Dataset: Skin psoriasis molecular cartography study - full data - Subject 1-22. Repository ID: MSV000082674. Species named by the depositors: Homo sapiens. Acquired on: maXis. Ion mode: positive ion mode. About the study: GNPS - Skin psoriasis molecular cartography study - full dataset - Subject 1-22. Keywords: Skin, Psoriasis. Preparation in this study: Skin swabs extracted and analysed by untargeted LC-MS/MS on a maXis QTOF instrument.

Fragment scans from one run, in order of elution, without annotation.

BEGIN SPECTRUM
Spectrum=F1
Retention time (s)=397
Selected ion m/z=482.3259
               m/z Relative intensity
           91.0543                240
          111.1148                279
          111.1295                266
          117.0878                236
          138.1348                271
          143.1016                292
          175.1129                232
          199.0813                262
          199.1262                537
          201.8255                301
          233.1515                227
          291.1203                245
          293.2134                236
          295.2277                391
          310.3093               1000
          311.3111                442
          327.1483                236
          372.1908                223
          388.2850                266
          392.7556                236
          449.3353                266
          463.3611                232
END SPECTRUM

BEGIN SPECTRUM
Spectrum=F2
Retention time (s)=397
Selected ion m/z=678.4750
               m/z Relative intensity
          127.0800                243
          144.0854                214
          173.1062                217
          175.1155                277
          184.0716                251
          209.0800                232
          209.1116                240
          223.1262                221
          225.1291                232
          253.1446                315
          259.2059                229
          337.2353                232
          351.2394                217
          388.1675                217
          395.2732                307
          457.2960                266
          604.4224                232
          615.4000                217
          642.4145                236
          643.4391                243
          673.5903                225
          678.4747               1000
END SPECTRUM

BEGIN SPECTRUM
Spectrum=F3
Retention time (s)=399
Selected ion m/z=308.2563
               m/z Relative intensity
           84.9512                110
           97.0984                364
          101.0578                318
          147.0474                139
          165.1693                116
          181.0336                364
          185.1221                191
          218.8703                145
          220.0706                214
          238.0824                410
          258.8569                243
          283.0999                260
          289.2473                254
          308.2592               1000
END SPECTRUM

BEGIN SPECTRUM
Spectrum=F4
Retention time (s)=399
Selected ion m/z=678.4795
               m/z Relative intensity
          140.0690                343
          165.0875                323
          179.1076                279
          183.1388                279
          215.1103                299
          258.1537                293
          291.2335                418
          323.1797                274
          331.2455                284
          351.2875                279
          365.2583                279
          394.3091                299
          431.2521                293
          435.3257                448
          454.7993                303
          455.3572                323
          652.2972                303
          661.4394                463
          662.4639                537
          666.4268                308
          668.4658                318
          678.4829               1000
END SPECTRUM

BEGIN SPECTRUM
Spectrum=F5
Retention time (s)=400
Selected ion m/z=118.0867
               m/z Relative intensity
           91.0523                174
          108.9626                132
          118.0858               1000
END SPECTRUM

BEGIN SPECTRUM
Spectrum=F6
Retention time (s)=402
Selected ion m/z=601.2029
               m/z Relative intensity
          133.0811                249
          133.0994                218
          150.0956                222
          195.1651                234
          197.0861                249
          221.1259                215
          223.0961                291
          233.0777                283
          253.1790                276
          254.1383                234
          264.2386                238
          265.1507                238
          280.1405                211
          340.2533                226
          353.2125                230
          381.0910                598
          412.3737                295
          429.2519                218
          459.3722                260
          464.2766                238
          517.2321                249
          601.2042               1000
END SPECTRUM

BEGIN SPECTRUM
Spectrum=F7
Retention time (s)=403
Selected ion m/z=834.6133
               m/z Relative intensity
          117.0877                173
          133.0855                202
          149.0939                173
          177.1076                303
          194.1251                173
          195.0902                183
          217.1561                186
          221.1408                180
          225.1617                312
          225.1855                180
          231.1431                183
          351.2502                173
          391.2438                180
          428.3054                183
          476.2048                208
          499.3991                183
          535.3326                211
          611.3572                183
          665.4673                180
          703.3986                177
          802.4265                180
          834.6138               1000
END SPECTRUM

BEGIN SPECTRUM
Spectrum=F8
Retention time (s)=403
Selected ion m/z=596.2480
               m/z Relative intensity
          105.0326                685
          132.9550                412
          133.0811                310
          139.1083                300
          149.0585               1000
          163.0745                668
          164.0767                406
          177.1336                374
          193.0823                278
          206.1666                337
          253.1095                321
          261.0556                310
          297.2231                283
          307.2558                310
          333.1404                278
          341.0989                668
          390.2888                310
          392.2983                283
          467.2500                283
          577.1519                300
          594.3737                364
          596.2501                337
END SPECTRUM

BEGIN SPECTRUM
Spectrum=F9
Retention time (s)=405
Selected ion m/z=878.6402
               m/z Relative intensity
          117.0924                302
          161.0993                272
          183.2121                251
          194.1142                260
          195.1653                332
          226.9552                243
          249.1466                234
          263.8545                243
          271.1636                264
          302.0962                238
          315.2982                247
          397.1804                238
          434.2754                243
          493.3096                234
          535.3605                234
          573.2237                234
          648.4394                277
          713.4842                234
          863.5364                260
          875.9033                238
          876.3151                315
          878.6350               1000
END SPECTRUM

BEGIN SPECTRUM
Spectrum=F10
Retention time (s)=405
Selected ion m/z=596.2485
               m/z Relative intensity
          133.0839                207
          149.0595                675
          150.0641                293
          163.0761               1000
          164.0803                169
          193.0797                198
          209.1115                178
          219.1411                194
          221.1239                280
          251.1431                213
          261.0590                217
          335.3030                175
          341.1013                408
          353.7212                182
          369.1269                287
          415.2474                188
          528.3872                182
          547.2889                182
          577.4819                182
          579.2264                261
          593.3887                210
          594.3184                290
END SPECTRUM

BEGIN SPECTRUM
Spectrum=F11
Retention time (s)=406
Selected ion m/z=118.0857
               m/z Relative intensity
          110.3908                124
          118.0852               1000
END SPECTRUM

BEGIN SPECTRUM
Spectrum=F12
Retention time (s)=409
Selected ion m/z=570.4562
               m/z Relative intensity
           89.0593                336
          117.0865                176
          122.1115                204
          127.1492                331
          132.0692                201
          133.0841                444
          141.1673                176
          142.1302                193
          175.0966                174
          177.1097                375
          181.0842                179
          181.1163                168
          207.1408                204
          269.1894                179
          274.1469                245
          322.7184                190
          489.3779                176
          523.2714                179
          553.4316                468
          559.9496                193
          568.3297                223
          570.4565               1000
END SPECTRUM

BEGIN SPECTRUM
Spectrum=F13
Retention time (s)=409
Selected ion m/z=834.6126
               m/z Relative intensity
          133.0833                128
          152.1164                138
          167.0651                128
          171.1028                153
          177.1177                143
          243.1352                138
          259.1700                128
          267.2002                133
          323.1220                136
          365.1969                140
          367.2838                220
          401.2190                160
          424.3151                157
          453.3329                179
          462.2779                136
          504.3507                131
          644.9599                230
          682.3674                131
          686.5803                131
          803.5294                131
          832.3252                128
          834.6107               1000
END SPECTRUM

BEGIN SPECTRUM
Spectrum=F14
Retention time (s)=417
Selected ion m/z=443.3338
               m/z Relative intensity
          147.0811                 97
          163.1519                186
          177.1149                 96
          183.1177                 89
          184.1225                104
          187.0718                 97
          188.1501                130
          191.1754                 94
          203.1349                100
          218.8643                110
          236.2178                 99
          243.1456                 91
          256.1801                100
          283.2468                 91
          344.3062                100
          351.7009                117
          377.6793                 99
          405.7396                109
          423.3537                117
          426.3367                 97
          440.0190                104
          443.3345               1000
END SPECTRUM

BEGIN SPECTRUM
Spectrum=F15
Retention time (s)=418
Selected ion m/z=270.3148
               m/z Relative intensity
          211.0938                261
          251.2027                142
          255.1630                204
          270.3181               1000
END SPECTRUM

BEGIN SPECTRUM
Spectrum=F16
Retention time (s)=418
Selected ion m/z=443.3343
               m/z Relative intensity
          139.1435                 71
          159.1145                 64
          171.1135                 66
          189.1169                 79
          201.1679                 69
          241.0764                 69
          256.2218                 72
          278.1778                 74
          287.1049                 66
          289.1180                 59
          298.1665                 66
          309.2139                 72
          315.0965                 85
          325.2040                 66
          333.1066                 87
          333.2639                 61
          389.1669                 82
          389.3235                 68
          423.3459                 64
          427.2693                 64
          441.2984                 66
          443.3346               1000
END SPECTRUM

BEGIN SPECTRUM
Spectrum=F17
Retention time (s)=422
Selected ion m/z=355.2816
               m/z Relative intensity
           80.9483                 62
          155.1068                 97
          159.1145                 76
          163.1470                 64
          174.0935                 76
          203.9690                 69
          217.2118                 82
          220.9310                 79
          246.2275                 92
          251.1588                 65
          263.0510                 72
          288.9127                 59
          313.2787                 66
          316.1883                 83
          322.3297                 64
          330.2946                 61
          331.2057                 73
          331.2899                 55
          338.3347                 61
          342.3322                 62
          353.3174                 65
          355.2806               1000
END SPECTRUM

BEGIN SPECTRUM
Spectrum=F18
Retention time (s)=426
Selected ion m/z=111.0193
               m/z Relative intensity
           87.0032               1000
           96.0102                404
           97.0258                404
           99.0150                322
          100.0112                292
          106.0357                380
END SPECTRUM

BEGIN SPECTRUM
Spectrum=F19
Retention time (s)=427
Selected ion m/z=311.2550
               m/z Relative intensity
          100.0868                296
          118.0900                 93
          140.0853                199
          162.1302                173
          185.0733                212
          193.1568                292
          217.1999                350
          240.2004                150
          242.9194                 80
          266.1778                265
          267.2687                296
          283.9968                137
          284.1777                 93
          285.7046                208
          292.2334                248
          293.2198                239
          309.1402                270
          309.1996                283
          311.2529               1000
END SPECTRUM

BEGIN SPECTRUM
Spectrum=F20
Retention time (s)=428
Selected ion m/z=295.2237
               m/z Relative intensity
           81.0753                593
          138.1135                228
          183.1420                463
          203.1944                471
          226.1171                366
          245.9029                 89
          255.1249                268
          290.9129                398
          295.2231               1000
END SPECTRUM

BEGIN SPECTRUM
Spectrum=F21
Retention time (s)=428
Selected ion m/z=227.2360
               m/z Relative intensity
           81.0735                540
           83.0849               1000
           97.0976                876
          111.1213                363
          125.1376                699
          125.9841                389
          126.1314                522
          138.9840                319
          139.1223                620
          141.9858                416
          145.0173                310
          151.8175                133
          159.0141                566
          163.1443                575
          170.9911                442
          183.2092                336
          190.9934                540
          202.9989                106
          207.0723                620
          215.1158                558
          216.0325                487
          227.2395                248
END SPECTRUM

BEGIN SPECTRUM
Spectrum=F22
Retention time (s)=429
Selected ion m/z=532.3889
               m/z Relative intensity
          159.1194                479
          188.1120                595
          189.1221                463
          198.1368                537
          199.1483                529
          209.1573                463
          219.1467                554
          223.2089                513
          229.1916                537
          230.1466                579
          235.1283                562
          255.1725                529
          267.1679                471
          312.2132                463
          391.3104                768
          394.2259                636
          394.2890                595
          452.3927                661
          453.3333                463
          529.3564               1000
          530.3510                645
          532.3927                744
END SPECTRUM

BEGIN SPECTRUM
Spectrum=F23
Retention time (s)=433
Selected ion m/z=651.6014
               m/z Relative intensity
          111.0435                493
          111.0833                412
          116.0767                471
          140.0689                463
          175.1126                397
          181.1245                478
          202.1332                544
          227.1827                632
          241.1565                448
          268.1340                397
          326.3034                427
          382.7769                434
          447.3135                485
          452.7410                404
          631.4113                404
          632.4308                610
          635.4521                419
          648.3487               1000
          648.4489                441
          649.3340                478
          649.4363                574
          649.5327                419
END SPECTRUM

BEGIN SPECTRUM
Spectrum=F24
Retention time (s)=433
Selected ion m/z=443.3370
               m/z Relative intensity
           97.0650                273
          123.1146                268
          125.0576                241
          136.0768                345
          138.1416                304
          167.1090                182
          205.1061                214
          215.1744                200
          227.1527                241
          281.2497                200
          290.9096                191
          291.2013                223
          306.1938                223
          317.1994                209
          326.2029                273
          353.2014                209
          368.1856                273
          381.4052                250
          411.3047                186
          441.2377                318
          441.3233                182
          443.3365               1000
END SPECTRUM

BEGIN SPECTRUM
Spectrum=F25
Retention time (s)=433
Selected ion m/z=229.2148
               m/z Relative intensity
           83.0473                180
           85.0988                188
           89.0593                133
           97.0670                154
          103.0742                109
          117.0898                182
          119.9531                 96
          126.1025                130
          134.9637                185
          141.1203                 52
          149.1303                 89
          191.1673                135
          202.1785                135
          209.1920                195
          211.0939                 55
          229.2184               1000
END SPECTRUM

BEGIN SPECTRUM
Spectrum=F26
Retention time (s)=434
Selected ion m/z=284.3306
               m/z Relative intensity
           95.0834                 65
           97.0631                208
          123.1177                203
          159.9632                277
          216.9248                 65
          219.2087                173
          237.1570                238
          238.2205                316
          239.0896                203
          249.2500                255
          259.8846                 56
          267.1617                173
          276.1688                242
          284.3300               1000
END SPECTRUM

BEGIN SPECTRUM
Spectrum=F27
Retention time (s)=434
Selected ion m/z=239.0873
               m/z Relative intensity
           81.0664                844
          105.0311                724
          193.0547               1000
          223.2061                638
END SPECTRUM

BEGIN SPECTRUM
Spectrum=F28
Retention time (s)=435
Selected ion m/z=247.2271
               m/z Relative intensity
          124.0947                306
          125.0888                937
          204.1251                369
          215.1162                432
          220.0897                216
          221.1468                658
          229.2125                622
          247.2306               1000
END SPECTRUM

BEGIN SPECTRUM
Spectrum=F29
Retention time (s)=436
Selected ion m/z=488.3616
               m/z Relative intensity
          123.1244                238
          126.0623                242
          133.0789                205
          151.1174                249
          161.1295                220
          177.1019                227
          185.1600                216
          187.1400                220
          190.1599                267
          209.1460                227
          245.1213                205
          265.1880                220
          271.2617                275
          273.1904                242
          314.2013                234
          350.2785                242
          355.2894                249
          429.2893                209
          469.3274                425
          486.3841                278
          486.5726                223
          488.3589               1000
END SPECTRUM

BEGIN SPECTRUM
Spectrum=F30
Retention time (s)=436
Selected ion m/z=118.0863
               m/z Relative intensity
          118.0340                161
          118.0866               1000
END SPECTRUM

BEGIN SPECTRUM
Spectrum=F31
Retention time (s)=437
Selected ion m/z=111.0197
               m/z Relative intensity
           87.0140                957
           88.0257                686
           99.0138               1000
END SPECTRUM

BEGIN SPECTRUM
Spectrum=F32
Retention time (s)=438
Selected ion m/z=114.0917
               m/z Relative intensity
          102.5078                218
          110.5120                221
          114.0904               1000
END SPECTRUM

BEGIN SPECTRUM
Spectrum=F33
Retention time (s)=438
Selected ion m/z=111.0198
               m/z Relative intensity
           87.0047               1000
           99.0118                373
          109.0187                587
          109.0955                262
END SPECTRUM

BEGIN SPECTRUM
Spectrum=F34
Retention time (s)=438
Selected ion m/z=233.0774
               m/z Relative intensity
          111.0414                463
          129.0529                425
          174.0829                396
          176.0847                381
          188.0057                157
          197.1225                485
          217.1092                381
          233.0780               1000
END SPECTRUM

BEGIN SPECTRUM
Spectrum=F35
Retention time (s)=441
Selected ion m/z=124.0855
               m/z Relative intensity
           88.0201                185
           91.0296                194
           97.0298                180
          108.8817                 98
          109.0332                183
          124.0857               1000
END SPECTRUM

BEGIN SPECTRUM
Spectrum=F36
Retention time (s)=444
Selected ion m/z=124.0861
               m/z Relative intensity
           99.5307                533
          105.9498                253
          124.0853               1000
END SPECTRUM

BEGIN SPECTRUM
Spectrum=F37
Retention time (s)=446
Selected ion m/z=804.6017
               m/z Relative intensity
          125.0553                252
          133.0871                261
          134.0851                261
          147.1124                244
          171.1003                248
          177.1122                286
          179.1314                269
          184.0729                256
          243.1394                325
          318.1884                252
          326.1489                282
          339.2565                273
          371.2243                282
          466.7557                244
          473.1338                286
          477.2897                321
          477.3582                256
          680.4738                256
          744.5707                248
          787.5833                291
          787.9182                316
          804.6031               1000
END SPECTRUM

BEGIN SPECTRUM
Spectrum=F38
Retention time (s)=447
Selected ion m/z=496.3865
               m/z Relative intensity
          145.8444                403
          165.1564                388
          167.0755                380
          168.0740                403
          181.0923                551
          182.0513                364
          183.1393                574
          211.1227                434
          259.8363                450
          265.1636                419
          277.1903                357
          295.1223                434
          295.2999                419
          321.3202                357
          322.3531                922
          407.3790                504
          436.2947                357
          455.1933                357
          467.2540                527
          479.3897                403
          494.2189                426
          494.3597               1000
END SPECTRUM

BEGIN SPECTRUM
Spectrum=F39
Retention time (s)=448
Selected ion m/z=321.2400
               m/z Relative intensity
          138.0972                333
          149.0988                264
          175.0627                385
          179.1342                345
          190.1242                368
          235.1438                236
          247.2329                322
          277.2203                253
          279.2397                287
          280.1441                201
          300.1779                328
          303.2373                299
          303.2892                224
          305.9331                138
          321.2403               1000
END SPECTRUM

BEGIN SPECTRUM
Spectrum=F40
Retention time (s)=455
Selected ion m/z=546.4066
               m/z Relative intensity
          135.1139                108
          155.1102                153
          217.1971                 84
          235.1255                 92
          297.7718                 96
          313.2699                 98
          327.8891                104
          375.2880                104
          390.2771                104
          406.2326                 98
          413.3757                104
          413.4243                 98
          447.3557                108
          449.3720                 84
          450.3376                 92
          493.3799                102
          526.4055                104
          540.9866                121
          543.4528                155
          544.3162                147
          544.3746                104
          546.4070               1000
END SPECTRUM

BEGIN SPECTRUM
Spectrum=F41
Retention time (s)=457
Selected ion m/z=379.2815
               m/z Relative intensity
          115.0745                244
          125.0333                233
          205.1234                105
          263.0995                153
          264.2778                116
          267.1522                105
          275.2711                131
          277.1743                262
          335.3978                138
          339.1583                167
          352.8582                 58
          377.1778                 65
          377.2937                 58
          377.3902                156
          379.2855               1000
END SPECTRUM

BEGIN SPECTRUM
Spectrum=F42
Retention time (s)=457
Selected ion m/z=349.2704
               m/z Relative intensity
           85.0998                459
          134.9154                117
          135.0794                685
          225.8605                189
          261.0142                667
          287.0339                496
          330.2696                180
          347.3123                369
          349.2709               1000
END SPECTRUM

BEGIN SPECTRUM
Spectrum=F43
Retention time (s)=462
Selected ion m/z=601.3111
               m/z Relative intensity
          102.9530                 87
          121.1031                 93
          179.0728                 87
          205.1600                109
          223.0752                117
          259.0348                131
          264.0026                133
          315.0947                152
          427.3565                190
          429.3299                143
          433.3017                 86
          471.1759                127
          472.1991                 93
          499.2454                108
          506.2411                 90
          527.2458                119
          528.2812                 84
          532.3235                 99
          545.2474                140
          598.4427                111
          599.4202                105
          601.3099               1000
END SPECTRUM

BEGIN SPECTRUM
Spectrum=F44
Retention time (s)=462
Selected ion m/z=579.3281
               m/z Relative intensity
           95.0523                260
          107.0844                215
          158.1203                218
          162.9803                208
          173.0221                218
          180.9900                481
          200.9928                192
          207.0007                324
          219.0012                279
          234.9987                410
          237.0503                192
          262.9950               1000
          349.1797                372
          377.2272                199
          397.3421                199
          429.2805                192
          449.1964                484
          450.2043                385
          505.2533                289
          532.5116                205
          576.3958                189
          579.3339                308
END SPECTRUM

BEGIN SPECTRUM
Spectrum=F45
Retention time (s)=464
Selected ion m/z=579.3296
               m/z Relative intensity
          109.0976                215
          180.1361                242
          180.9922                231
          244.9812                265
          253.0338                223
          262.9958               1000
          293.1214                431
          297.2713                215
          305.1584                235
          310.2846                246
          319.0542                219
          320.0650                231
          335.2484                227
          356.2870                208
          363.2173                212
          365.1407                215
          505.2669                212
          523.2704                258
          575.3961                235
          576.4275                231
          577.4006                734
          579.3327                323
END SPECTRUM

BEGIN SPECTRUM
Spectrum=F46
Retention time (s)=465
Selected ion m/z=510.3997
               m/z Relative intensity
           83.0872                522
           89.0597               1000
          125.1311                478
          155.1004                593
          177.1120                611
          179.1289                478
          183.0615                478
          215.1396                504
          221.1391                770
          257.1359                558
          291.1846                549
          297.1685                531
          300.2194                549
          300.2504                451
          300.2883                496
          393.2008                513
          446.2634                504
          465.3753                460
          466.3732                558
          493.3904                478
          495.3914                646
          510.3973                823
END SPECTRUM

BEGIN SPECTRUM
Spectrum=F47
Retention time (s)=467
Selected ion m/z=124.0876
               m/z Relative intensity
           81.0145                228
           83.0890                213
           94.9420                198
          124.0862               1000
END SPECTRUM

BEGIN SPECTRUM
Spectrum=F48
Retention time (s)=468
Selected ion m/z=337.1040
               m/z Relative intensity
          111.1169                196
          149.0163                448
          157.1197                356
          167.1399                258
          173.9624                294
          189.1114                307
          198.1846                319
          206.1125                294
          217.1181                270
          223.1200                166
          307.9044                196
          319.1895                117
          321.3241                294
          335.2702                123
          335.3029                 80
          337.1031               1000
END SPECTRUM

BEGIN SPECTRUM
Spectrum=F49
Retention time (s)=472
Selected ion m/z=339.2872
               m/z Relative intensity
           95.0853                600
          105.0677                529
          111.1147                788
          121.0967               1000
          123.1221                623
          136.1209                917
          139.0754                541
          139.1106                482
          149.1327                823
          162.0973                482
          168.0380                541
          181.0496                694
          233.2173                576
          251.2311                435
          279.2529                623
          305.1754                706
          312.3257                612
          321.3083                823
          322.3224                517
          330.1860                588
          337.1035                506
          339.2846                729
END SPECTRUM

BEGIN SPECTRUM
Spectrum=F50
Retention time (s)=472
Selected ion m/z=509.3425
               m/z Relative intensity
           95.0485                262
          109.0996                299
          113.0932                281
          175.1100                250
          182.0487                287
          205.1061                244
          265.1960                311
          283.1692                244
          367.2516                256
          457.1083                305
          471.3152                274
          473.3242                299
          473.3588                354
          485.3803                256
          494.3914                281
          500.9550                268
          502.9325                274
          506.1994                281
          507.3476                652
          507.4081                274
          507.7007                244
          509.3436               1000
END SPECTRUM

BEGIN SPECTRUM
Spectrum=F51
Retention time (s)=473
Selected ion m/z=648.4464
               m/z Relative intensity
           87.0455                314
          140.0682                252
          151.1571                252
          161.1069                281
          161.1396                269
          171.1162                293
          177.1095                393
          211.0998                281
          232.1265                256
          320.1848                351
          338.3385                273
          371.2363                260
          383.2013                455
          390.9453                289
          413.2830                310
          455.4102                289
          457.3198                318
          635.8555                269
          636.9529                331
          645.4595                479
          645.9554                471
          648.4528               1000
END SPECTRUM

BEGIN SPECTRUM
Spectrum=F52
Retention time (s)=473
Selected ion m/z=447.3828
               m/z Relative intensity
           82.9893                270
          119.0882                299
          123.1178                253
          127.1495                419
          146.1016                299
          173.1506                266
          178.0981                257
          183.2121                253
          191.1839                320
          195.1264                270
          213.1585                374
          289.1933                307
          407.2735                282
          411.3573                548
          412.3687                432
          427.3722                261
          429.3768                365
          430.3754                295
          431.3828                249
          431.4877                241
          445.3249                353
          447.3882               1000
END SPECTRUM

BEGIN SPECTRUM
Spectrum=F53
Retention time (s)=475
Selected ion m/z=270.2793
               m/z Relative intensity
          211.1315                144
          233.2241                181
          270.2788               1000
END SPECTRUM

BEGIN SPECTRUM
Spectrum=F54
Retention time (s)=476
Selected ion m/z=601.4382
               m/z Relative intensity
           89.0612                625
           97.1039                533
          102.0675                458
          124.0747                592
          127.0754                592
          133.0870                542
          160.0739                500
          165.0876                533
          207.0696                458
          221.1425                683
          225.1140                483
          232.1325                508
          265.1544                467
          313.2751                575
          341.7770                767
          412.3376                467
          421.3430                483
          462.2615                492
          592.9327                617
          593.4251               1000
          595.4042                467
          595.9039                492
END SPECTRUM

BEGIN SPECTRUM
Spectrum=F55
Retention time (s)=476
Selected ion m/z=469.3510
               m/z Relative intensity
           81.0718                252
           95.0826                236
          108.0887                186
          109.1080                275
          111.0414                221
          111.0770                174
          140.0784                209
          143.0967                244
          165.0850                186
          177.1151                174
          209.1086                209
          213.1164                174
          229.1647                252
          239.1515                240
          250.1485                194
          305.9400                194
          321.2064                287
          393.0902                295
          393.3622                225
          405.3636                225
          454.2864                209
          469.3476               1000
END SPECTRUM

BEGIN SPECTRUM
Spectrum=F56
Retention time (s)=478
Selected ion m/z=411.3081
               m/z Relative intensity
          107.0805                286
          109.0645                286
          109.1030                326
          113.9640                400
          163.1497                286
          191.1153                332
          203.1750                263
          205.2089                280
          209.2497                280
          215.1806                371
          230.1260                263
          244.1794                280
          263.2028                274
          303.3797                303
          324.8620                286
          335.3033                343
          375.3232                292
          391.3623                297
          393.3542                332
          394.3585                383
          395.4109                349
          411.3081               1000
END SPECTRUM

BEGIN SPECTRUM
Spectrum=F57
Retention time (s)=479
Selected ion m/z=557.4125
               m/z Relative intensity
           96.0883                284
           97.1062                263
          111.0741                323
          113.1377                336
          133.0880               1000
          181.1192                422
          209.1187                241
          227.1271                474
          232.1254                246
          239.2402                254
          264.2743                302
          313.2728                405
          319.7650                276
          439.2646                427
          521.3640                358
          521.4843                259
          539.3879                263
          539.4711                310
          540.4014                310
          548.9013                319
          551.8898                267
          555.4108                250
END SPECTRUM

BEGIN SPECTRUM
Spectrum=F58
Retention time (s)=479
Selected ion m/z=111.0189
               m/z Relative intensity
          100.0113                643
          106.0174               1000
END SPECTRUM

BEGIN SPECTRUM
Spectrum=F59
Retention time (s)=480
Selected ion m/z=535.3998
               m/z Relative intensity
           97.0611                322
          117.0704                208
          133.0834                271
          137.0619                263
          140.0656               1000
          144.0733                247
          163.0758                239
          177.1135                243
          189.1659                224
          195.0985                220
          311.2901                212
          370.1489                259
          401.2155                204
          406.2404                274
          410.3094                224
          475.3591                212
          524.8192                208
          526.8843                224
          527.3983                251
          528.1902                224
          532.4294                224
          533.3456                271
END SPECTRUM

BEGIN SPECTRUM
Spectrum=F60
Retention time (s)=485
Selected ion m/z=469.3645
               m/z Relative intensity
           89.0565                514
          133.0841                514
          137.1295                468
          155.0930                422
          167.0706                615
          189.1607                542
          217.1411                486
          243.1553                523
          244.0520                459
          289.1731                422
          311.2169                477
          313.2683                431
          313.3106                477
          367.2178                477
          383.2131                477
          421.2463                468
          437.8040                624
          453.3612                468
          463.3137                550
          467.2762                477
          467.3586               1000
          467.3923                440
END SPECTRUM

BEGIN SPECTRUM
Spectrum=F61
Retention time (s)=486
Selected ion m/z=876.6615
               m/z Relative intensity
          127.1136                488
          155.0707                434
          177.1099                419
          181.0872                496
          197.0807                426
          237.1449                558
          253.8788                419
          290.0392                457
          329.2947                496
          381.2915                457
          394.3646                504
          441.2601                411
          451.3551                496
          513.3744                419
          519.3708                496
          521.3393                651
          522.3998                419
          523.3680                465
          803.6157                426
          873.5742                783
          874.6014                527
          876.6581               1000
END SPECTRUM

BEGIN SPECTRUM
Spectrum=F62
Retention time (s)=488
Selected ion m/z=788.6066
               m/z Relative intensity
           86.0947                196
           95.0872                245
          111.1167                187
          114.1548                187
          117.0876                199
          133.0846                380
          177.1069                319
          233.1874                209
          257.0271                181
          279.1896                221
          345.2141                187
          349.2631                193
          377.3006                178
          455.3119                190
          477.2417                178
          689.4745                187
          731.5439                193
          771.5726                255
          784.5789                184
          785.5069                215
          786.5598                209
          788.6098               1000
END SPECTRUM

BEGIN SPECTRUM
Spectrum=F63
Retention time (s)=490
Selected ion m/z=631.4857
               m/z Relative intensity
          121.0726                350
          121.0967                429
          165.1667                554
          205.1630                390
          225.1706                622
          239.1754                887
          254.1954                378
          281.1931                350
          289.2911                525
          307.1860                362
          351.2948                356
          380.3332                599
          382.3555                446
          393.3069                424
          398.3517                378
          422.3593                356
          425.3420                870
          425.3731                446
          426.3453                356
          427.3556                407
          443.3614               1000
          594.4585                407
END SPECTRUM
